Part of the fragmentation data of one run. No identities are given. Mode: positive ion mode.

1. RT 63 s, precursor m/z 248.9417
≤ 10 %: m/z 241.765
10–50 %: m/z 137.132 / 161.134 / 170.105 / 170.925 / 190.942 / 204.943 / 214.921 / 229.983 / 233.031 / 239.930 / 240.073
> 50 %: m/z 164.925 / 194.901 / 212.947 / 213.915 / 238.916 / 248.943

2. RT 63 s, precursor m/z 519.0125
≤ 10 %: m/z 229.919 / 341.936 / 425.822 / 429.877 / 446.855 / 454.824 / 464.805 / 471.117 / 472.845
10–50 %: m/z 139.066 / 231.070 / 281.957 / 320.933 / 404.891 / 471.494 / 474.811 / 480.484 / 498.490 / 499.013 / 509.987 / 514.151
> 50 %: m/z 507.498

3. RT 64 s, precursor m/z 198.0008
10–50 %: m/z 140.958 / 162.935 / 169.050 / 181.983 / 192.988
> 50 %: m/z 150.938 / 174.936 / 174.985 / 177.950 / 178.971 / 198.002

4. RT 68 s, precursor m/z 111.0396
≤ 10 %: m/z 99.915
10–50 %: m/z 79.017 / 88.025 / 91.032 / 92.986
> 50 %: m/z 87.003

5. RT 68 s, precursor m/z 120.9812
≤ 10 %: m/z 97.000 / 111.994
> 50 %: m/z 84.960 / 102.969 / 120.981

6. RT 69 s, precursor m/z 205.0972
≤ 10 %: m/z 153.907 / 168.920 / 168.950 / 185.001 / 186.963 / 190.242
10–50 %: m/z 134.939 / 146.063 / 152.951 / 159.098 / 163.002 / 168.057 / 170.054 / 172.969 / 178.953 / 182.983 / 189.076 / 200.988
> 50 %: m/z 188.070 / 205.101

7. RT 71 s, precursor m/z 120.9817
≤ 10 %: m/z 91.026 / 115.979
10–50 %: m/z 102.970 / 120.980
> 50 %: m/z 84.959

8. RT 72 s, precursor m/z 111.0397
10–50 %: m/z 79.017 / 87.004 / 92.973 / 99.901 / 100.031
> 50 %: m/z 88.021 / 97.030

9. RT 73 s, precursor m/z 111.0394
≤ 10 %: m/z 80.884
10–50 %: m/z 79.016 / 94.110 / 97.032 / 99.010
> 50 %: m/z 79.034 / 88.023

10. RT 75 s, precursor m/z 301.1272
≤ 10 %: m/z 230.907 / 234.853 / 235.052 / 254.919 / 267.898 / 276.940 / 277.914 / 278.926 / 279.922 / 280.086 / 282.905 / 283.031 / 289.913 / 298.921
10–50 %: m/z 152.106 / 298.962
> 50 %: m/z 301.128

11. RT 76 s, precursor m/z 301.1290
10–50 %: m/z 123.110 / 194.906 / 200.884 / 209.052 / 238.919 / 263.881 / 264.893 / 270.858 / 272.926 / 283.001 / 283.245 / 293.154 / 293.224 / 299.137
> 50 %: m/z 176.898 / 233.900 / 242.900 / 248.880 / 263.911 / 269.920 / 270.944 / 279.866

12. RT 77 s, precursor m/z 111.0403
≤ 10 %: m/z 108.852
10–50 %: m/z 74.931 / 80.017 / 98.031 / 99.017 / 100.033 / 108.017
> 50 %: m/z 87.005 / 88.023 / 97.029

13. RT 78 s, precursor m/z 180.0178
10–50 %: m/z 97.988 / 136.084 / 143.984 / 157.975 / 163.002
> 50 %: m/z 117.964 / 168.057 / 180.017

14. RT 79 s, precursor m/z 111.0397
≤ 10 %: m/z 91.473 / 102.832
10–50 %: m/z 81.522 / 88.022 / 90.524 / 98.513 / 109.036
> 50 %: m/z 99.533

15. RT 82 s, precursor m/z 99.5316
10–50 %: m/z 80.996
> 50 %: m/z 79.021 / 88.023 / 97.029

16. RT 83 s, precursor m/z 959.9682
≤ 10 %: m/z 321.932 / 395.477 / 568.742 / 610.058 / 666.709 / 669.924 / 714.645 / 730.680 / 768.691 / 785.663 / 825.975 / 843.596 / 858.046 / 902.993 / 923.622 / 941.513 / 948.986 / 954.594 / 955.067 / 957.984
> 50 %: m/z 959.966

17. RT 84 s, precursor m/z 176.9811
≤ 10 %: m/z 174.974
10–50 %: m/z 153.005 / 158.970
> 50 %: m/z 176.983

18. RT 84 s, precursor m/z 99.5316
≤ 10 %: m/z 97.116
10–50 %: m/z 88.071 / 97.029
> 50 %: m/z 79.016 / 88.023

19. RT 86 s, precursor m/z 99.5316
≤ 10 %: m/z 81.517
10–50 %: m/z 82.022 / 88.022 / 97.027
> 50 %: m/z 90.525 / 99.530

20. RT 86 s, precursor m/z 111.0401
10–50 %: m/z 87.004 / 91.028 / 99.013
> 50 %: m/z 79.021 / 88.024 / 97.028

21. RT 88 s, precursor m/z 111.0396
10–50 %: m/z 79.054
> 50 %: m/z 79.021 / 97.028

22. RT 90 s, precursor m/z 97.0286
> 50 %: m/z 78.993

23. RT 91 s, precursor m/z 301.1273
≤ 10 %: m/z 129.054 / 203.219 / 235.984 / 238.948 / 254.915 / 257.143 / 269.925 / 270.923 / 276.938 / 290.896
10–50 %: m/z 151.097 / 215.904 / 233.900 / 236.872 / 264.898 / 272.924 / 285.180 / 290.874
> 50 %: m/z 301.129

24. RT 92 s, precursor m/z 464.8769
10–50 %: m/z 256.869 / 271.085 / 296.841 / 314.852 / 325.349 / 332.859 / 357.808 / 368.887 / 374.817 / 374.875 / 376.827 / 386.898 / 392.837 / 402.889 / 408.857 / 410.837 / 430.852 / 447.018 / 447.870 / 464.873
> 50 %: m/z 428.850 / 446.868

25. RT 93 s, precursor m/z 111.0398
10–50 %: m/z 99.013
> 50 %: m/z 79.019 / 88.026

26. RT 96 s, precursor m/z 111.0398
10–50 %: m/z 79.020 / 87.003 / 92.955 / 97.030
> 50 %: m/z 88.023 / 105.019

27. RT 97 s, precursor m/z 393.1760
≤ 10 %: m/z 85.029 / 225.070 / 233.071 / 250.844 / 257.857 / 282.900 / 284.858 / 300.853 / 308.951 / 319.861 / 320.914 / 323.021 / 328.320 / 336.867 / 343.884 / 355.878 / 356.892 / 366.873 / 367.884 / 388.034
10–50 %: m/z 372.891
> 50 %: m/z 393.173

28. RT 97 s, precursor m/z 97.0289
10–50 %: m/z 78.996
> 50 %: m/z 88.001

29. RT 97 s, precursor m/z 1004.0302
≤ 10 %: m/z 442.001 / 446.881 / 454.905 / 514.506 / 781.633 / 789.995 / 841.667 / 855.633 / 887.635 / 922.020 / 923.022 / 927.105 / 945.101 / 945.996 / 946.332 / 950.641
10–50 %: m/z 944.995
> 50 %: m/z 943.991

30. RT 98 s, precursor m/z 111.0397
≤ 10 %: m/z 91.700
10–50 %: m/z 88.028 / 97.030 / 108.012
> 50 %: m/z 99.532

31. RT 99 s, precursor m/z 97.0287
> 50 %: m/z 78.997 / 97.025

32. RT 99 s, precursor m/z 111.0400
10–50 %: m/z 99.013 / 100.033 / 106.017 / 111.041
> 50 %: m/z 79.018 / 88.024

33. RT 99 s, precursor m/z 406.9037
10–50 %: m/z 163.038 / 189.908 / 234.921 / 250.940 / 257.853 / 271.879 / 315.839 / 335.856 / 350.866 / 351.874 / 363.853 / 367.377 / 370.897 / 373.906 / 374.864 / 388.898
> 50 %: m/z 241.939 / 306.342 / 308.910 / 318.865 / 352.665 / 364.825

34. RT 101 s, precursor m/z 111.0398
10–50 %: m/z 90.967 / 91.126
> 50 %: m/z 79.015 / 82.022 / 88.021 / 91.030 / 96.007

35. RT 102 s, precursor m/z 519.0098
10–50 %: m/z 229.927 / 395.486 / 395.984 / 412.779 / 418.285 / 423.788 / 424.983 / 432.492 / 433.949 / 446.854 / 467.489 / 468.782 / 473.204 / 496.816 / 498.496
> 50 %: m/z 292.968 / 391.791 / 432.841 / 436.800 / 454.304 / 456.759 / 516.507

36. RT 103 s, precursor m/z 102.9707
10–50 %: m/z 79.018 / 90.022 / 97.029 / 100.037
> 50 %: m/z 84.959 / 88.023 / 102.971

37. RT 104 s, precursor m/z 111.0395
10–50 %: m/z 85.060 / 88.021 / 88.106
> 50 %: m/z 97.029 / 99.015 / 109.032

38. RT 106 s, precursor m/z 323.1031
≤ 10 %: m/z 100.990 / 178.938 / 181.031 / 189.048 / 205.034 / 207.052 / 214.877 / 232.950 / 233.071 / 245.882 / 272.927 / 278.108 / 281.907 / 296.105 / 300.916 / 305.882 / 314.677 / 317.915
10–50 %: m/z 251.078 / 295.100 / 323.100
> 50 %: m/z 277.096

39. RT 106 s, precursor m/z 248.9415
≤ 10 %: m/z 242.050
10–50 %: m/z 158.932 / 164.933 / 173.133 / 191.941 / 203.914 / 208.952 / 209.955 / 214.917 / 222.949 / 230.980 / 232.928 / 238.913 / 239.925
> 50 %: m/z 200.950 / 221.922 / 230.933

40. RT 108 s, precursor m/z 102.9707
≤ 10 %: m/z 85.840
10–50 %: m/z 90.529 / 102.968
> 50 %: m/z 84.959

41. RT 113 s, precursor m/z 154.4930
10–50 %: m/z 127.964
> 50 %: m/z 124.972 / 133.985

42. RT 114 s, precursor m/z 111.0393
10–50 %: m/z 77.992 / 87.002 / 93.951 / 97.029 / 100.009 / 100.070 / 111.040
> 50 %: m/z 88.023

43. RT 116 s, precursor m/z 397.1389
≤ 10 %: m/z 101.062 / 232.014 / 250.935 / 274.893 / 292.913 / 351.062 / 351.188 / 351.250 / 352.172 / 353.133 / 353.979 / 357.866 / 359.867 / 368.884 / 376.875 / 379.112 / 386.880
10–50 %: m/z 263.075 / 307.112 / 329.889 / 352.136
> 50 %: m/z 351.133

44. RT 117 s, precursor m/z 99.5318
10–50 %: m/z 79.020 / 80.992 / 88.024 / 88.107
> 50 %: m/z 97.030

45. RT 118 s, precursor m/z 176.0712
≤ 10 %: m/z 106.989 / 119.037 / 125.006 / 129.991 / 132.045 / 141.046 / 143.072 / 155.053 / 156.975
10–50 %: m/z 154.057 / 156.960 / 157.998 / 158.969
> 50 %: m/z 176.071

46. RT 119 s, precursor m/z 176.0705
≤ 10 %: m/z 87.102 / 108.961 / 112.964 / 126.017 / 128.036 / 132.041 / 134.977 / 138.972 / 139.955 / 140.963 / 148.044 / 155.058 / 156.977 / 159.971 / 165.033 / 165.949 / 171.035
10–50 %: m/z 154.058 / 158.971
> 50 %: m/z 176.069

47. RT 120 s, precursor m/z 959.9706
≤ 10 %: m/z 335.155 / 349.895 / 507.501 / 509.097 / 628.169 / 700.059 / 714.708 / 763.987 / 823.711 / 902.017 / 915.761 / 934.063 / 949.355 / 955.302 / 955.435 / 957.977 / 958.014
> 50 %: m/z 959.965

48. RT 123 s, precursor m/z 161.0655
≤ 10 %: m/z 82.979 / 84.960 / 97.969 / 102.972 / 104.031 / 113.037 / 113.963 / 119.004 / 124.970 / 125.988 / 126.045 / 137.015 / 138.013 / 138.953 / 138.991 / 141.961 / 148.054 / 149.046 / 150.954
10–50 %: m/z 139.052 / 143.996
> 50 %: m/z 161.065

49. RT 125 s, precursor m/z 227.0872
≤ 10 %: m/z 131.969 / 141.053 / 158.025 / 191.026 / 201.041 / 204.947
10–50 %: m/z 103.023 / 110.973 / 116.051 / 139.042 / 140.051 / 163.030 / 168.983 / 175.065 / 177.140 / 189.040 / 190.958 / 207.057 / 209.958 / 211.073 / 214.944
> 50 %: m/z 227.087

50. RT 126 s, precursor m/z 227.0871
≤ 10 %: m/z 132.902
10–50 %: m/z 117.040 / 118.026 / 124.065 / 139.074 / 141.052 / 153.048 / 160.059 / 164.030 / 173.934 / 175.057 / 176.049 / 181.038 / 187.031 / 203.065 / 205.038 / 209.030 / 211.074 / 217.036 / 217.932 / 223.053
> 50 %: m/z 227.088

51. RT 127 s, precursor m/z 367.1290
≤ 10 %: m/z 189.045 / 207.054 / 215.062 / 278.100 / 323.131
10–50 %: m/z 233.071 / 251.081 / 277.098 / 322.125
> 50 %: m/z 321.123

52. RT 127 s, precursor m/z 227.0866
≤ 10 %: m/z 82.000 / 145.018 / 159.051 / 189.118 / 191.938
10–50 %: m/z 100.990 / 126.046 / 140.038 / 153.030 / 164.023 / 174.988 / 182.043 / 189.058 / 196.067 / 198.042 / 202.059 / 207.986 / 208.949 / 210.952 / 211.071
> 50 %: m/z 227.086

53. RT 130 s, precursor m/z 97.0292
> 50 %: m/z 78.997

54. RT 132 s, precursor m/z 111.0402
10–50 %: m/z 87.002 / 88.954 / 101.889
> 50 %: m/z 84.978 / 88.025 / 99.010 / 100.015 / 100.032

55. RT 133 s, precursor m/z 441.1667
≤ 10 %: m/z 100.997 / 171.029 / 176.022 / 189.039 / 213.046 / 303.906 / 307.109 / 307.843 / 341.841 / 346.052 / 348.298 / 368.889 / 382.884 / 397.161 / 409.213 / 414.885 / 429.347
10–50 %: m/z 263.091 / 351.134 / 396.163 / 439.201
> 50 %: m/z 395.159

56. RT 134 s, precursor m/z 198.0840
≤ 10 %: m/z 113.058 / 116.001 / 123.983 / 134.940 / 142.954 / 152.055 / 152.953 / 156.964 / 160.999 / 162.975 / 174.970 / 174.980 / 176.068 / 176.969 / 178.978 / 185.963 / 194.908 / 194.995
10–50 %: m/z 139.055 / 145.052 / 181.988
> 50 %: m/z 198.082

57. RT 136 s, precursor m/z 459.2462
10–50 %: m/z 108.058 / 133.087 / 141.055 / 197.084 / 215.093 / 241.102 / 260.120 / 299.868 / 347.168 / 354.336 / 365.186 / 420.340 / 421.829 / 426.498 / 427.218 / 428.835 / 429.225 / 452.830
> 50 %: m/z 153.055 / 171.064 / 259.116 / 303.142

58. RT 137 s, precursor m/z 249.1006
≤ 10 %: m/z 138.042 / 144.046 / 145.017 / 146.919 / 158.040 / 166.057 / 168.052 / 179.024 / 180.049 / 196.066 / 203.912 / 207.058 / 211.072 / 221.923 / 222.947 / 226.933 / 227.085 / 229.918 / 230.928 / 235.074
10–50 %: m/z 233.088
> 50 %: m/z 249.099

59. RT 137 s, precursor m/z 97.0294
> 50 %: m/z 78.989

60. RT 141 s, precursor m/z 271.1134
≤ 10 %: m/z 136.044 / 141.050 / 144.044 / 145.016 / 155.045 / 163.024 / 167.049 / 174.053 / 180.054 / 181.038 / 189.045 / 194.963 / 207.057 / 210.900 / 225.058 / 233.085 / 234.056 / 246.089 / 252.966 / 255.104
10–50 %: m/z 234.952
> 50 %: m/z 271.113

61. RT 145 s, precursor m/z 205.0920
≤ 10 %: m/z 126.025 / 126.042 / 139.052 / 152.060 / 163.029 / 163.969 / 168.930 / 174.073 / 182.046 / 184.076 / 185.084 / 186.934 / 188.975 / 189.044 / 201.990
10–50 %: m/z 161.064 / 183.077
> 50 %: m/z 205.091

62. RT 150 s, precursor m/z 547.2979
≤ 10 %: m/z 89.063 / 141.054 / 171.063 / 197.080 / 229.109 / 239.148 / 260.117 / 304.148 / 392.196
10–50 %: m/z 133.083 / 153.054 / 195.124 / 215.093 / 241.106 / 259.116 / 285.130 / 348.175 / 391.195 / 515.268 / 516.271
> 50 %: m/z 303.145 / 347.171

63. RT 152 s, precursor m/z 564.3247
≤ 10 %: m/z 153.053 / 225.031 / 239.146 / 242.111 / 334.110 / 338.256 / 349.899 / 451.470 / 509.999
10–50 %: m/z 109.030 / 133.085 / 195.119 / 215.092 / 241.111 / 259.116 / 303.143 / 391.196 / 392.201 / 515.269 / 516.266 / 564.321
> 50 %: m/z 347.169

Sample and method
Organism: Homo sapiens
Mass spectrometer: maXis
Sample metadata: method: C18 reverse phase, ESI positive, maXis; extract: ethanol-water 1:1; clinical group: healthy; material: facial skin swab
Title: Shiseido skin samples
Tags: skin, beauty products
Repository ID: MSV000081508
